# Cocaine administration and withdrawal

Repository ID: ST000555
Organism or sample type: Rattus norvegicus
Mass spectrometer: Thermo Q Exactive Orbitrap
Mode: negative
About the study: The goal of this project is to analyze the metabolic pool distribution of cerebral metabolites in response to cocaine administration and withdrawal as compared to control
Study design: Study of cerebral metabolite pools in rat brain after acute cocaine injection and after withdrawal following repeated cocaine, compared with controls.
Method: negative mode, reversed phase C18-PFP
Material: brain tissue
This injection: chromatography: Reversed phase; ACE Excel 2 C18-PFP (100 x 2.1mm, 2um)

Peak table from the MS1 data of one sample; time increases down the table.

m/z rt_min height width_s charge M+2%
614.1 0.66 1.8e4 4 - -
202.1 0.66 1.8e4 4 - -
671.9 0.66 1.8e4 3 - -
878.8 0.66 1.7e4 3 - -
223.0 0.66 1.7e4 4 - -
492.1 0.66 1.7e4 4 - -
534.0 0.66 1.7e4 4 - -
799.8 0.66 1.7e4 4 - -
517.0 0.66 1.7e4 4 - -
199.1 0.66 1.6e4 4 - -
560.1 0.66 1.6e4 4 - -
990.8 0.66 1.6e4 3 - -
602.9 0.66 1.6e4 4 - -
585.7 0.66 1.6e4 4 - -
748.5 0.66 1.6e4 3 - -
552.1 0.66 1.6e4 4 - -
948.4 0.66 1.6e4 3 - -
952.1 0.66 1.5e4 3 - -
536.7 0.66 1.5e4 2 - -
616.8 0.66 1.4e4 4 - -
369.9 0.66 1.4e4 2 - -
448.9 0.66 1.4e4 3 - -
702.7 0.66 1.3e4 3 - -
660.6 0.66 1.3e4 2 - -
680.5 0.66 1.2e4 3 - -
595.1 0.66 1.2e4 5 - -
485.8 0.66 1.2e4 4 - -
641.7 0.66 1.1e4 2 - -
481.8 0.66 1.1e4 4 - -
438.8 0.67 4.1e4 2 - -
398.0 0.67 4.1e4 4 - -
383.8 0.67 3.6e4 2 - -
898.4 0.67 3.5e4 2 1 -
416.0 0.67 3.3e4 3 - -
811.0 0.67 3.2e4 4 1 -
734.7 0.67 3.1e4 2 - -
741.8 0.67 3.0e4 3 - -
422.9 0.67 2.8e4 3 - -
854.0 0.67 2.8e4 2 1 -
541.8 0.67 2.8e4 3 - -
870.9 0.67 2.8e4 3 - -
911.4 0.67 2.7e4 2 - -
757.2 0.67 2.6e4 2 - -
348.0 0.67 2.6e4 3 - -
967.6 0.67 2.5e4 2 - -
278.2 0.67 2.5e4 3 - -
542.9 0.67 2.5e4 4 - -
770.7 0.67 2.4e4 3 - -
454.0 0.67 2.3e4 5 - -
829.2 0.67 2.3e4 3 - -
378.0 0.67 2.3e4 4 - -
726.1 0.67 2.3e4 4 1 -
666.0 0.67 2.3e4 4 - -
662.9 0.67 2.2e4 3 - -
601.4 0.67 2.2e4 3 - -
144.1 0.67 2.2e4 4 - -
576.1 0.67 2.2e4 4 - -
321.0 0.67 2.1e4 4 - -
962.6 0.67 2.1e4 2 - -
521.8 0.67 2.1e4 3 - -
522.9 0.67 2.1e4 5 - -
635.9 0.67 2.0e4 4 - -
481.0 0.67 2.0e4 4 - -
687.7 0.67 2.0e4 4 - -
957.8 0.67 1.9e4 3 - -
447.9 0.67 1.9e4 3 - -
908.4 0.67 1.9e4 2 - -
458.9 0.67 1.9e4 3 - -
389.1 0.67 1.8e4 4 - -
445.0 0.67 1.8e4 4 - -
563.0 0.67 1.8e4 4 - -
974.5 0.67 1.8e4 4 - -
890.9 0.67 1.8e4 2 - -
786.0 0.67 1.8e4 3 - -
545.9 0.67 1.8e4 5 - -
626.0 0.67 1.8e4 4 - -
463.9 0.67 1.8e4 6 - -
845.6 0.67 1.7e4 4 - -
254.1 0.67 1.7e4 4 - -
999.5 0.67 1.6e4 3 - -
885.3 0.67 1.6e4 2 - -
764.9 0.67 1.5e4 2 - -
460.9 0.67 1.5e4 5 - -
983.1 0.67 1.5e4 2 - -
634.8 0.67 1.4e4 3 - -
710.6 0.67 1.4e4 4 - -
866.5 0.67 1.4e4 3 - -
977.8 0.67 1.4e4 4 - -
760.7 0.67 1.4e4 4 - -
832.9 0.67 1.4e4 3 - -
819.0 0.67 1.3e4 2 - -
980.8 0.67 1.3e4 3 - -
615.8 0.67 1.3e4 4 - -
158.1 0.67 1.2e4 2 - -
492.9 0.67 1.2e4 4 - -
793.9 0.67 1.2e4 4 - -
431.8 0.67 4.1e4 3 - -
443.0 0.67 3.8e4 3 1 -
400.1 0.67 3.4e4 3 - -
441.8 0.67 3.4e4 3 - -
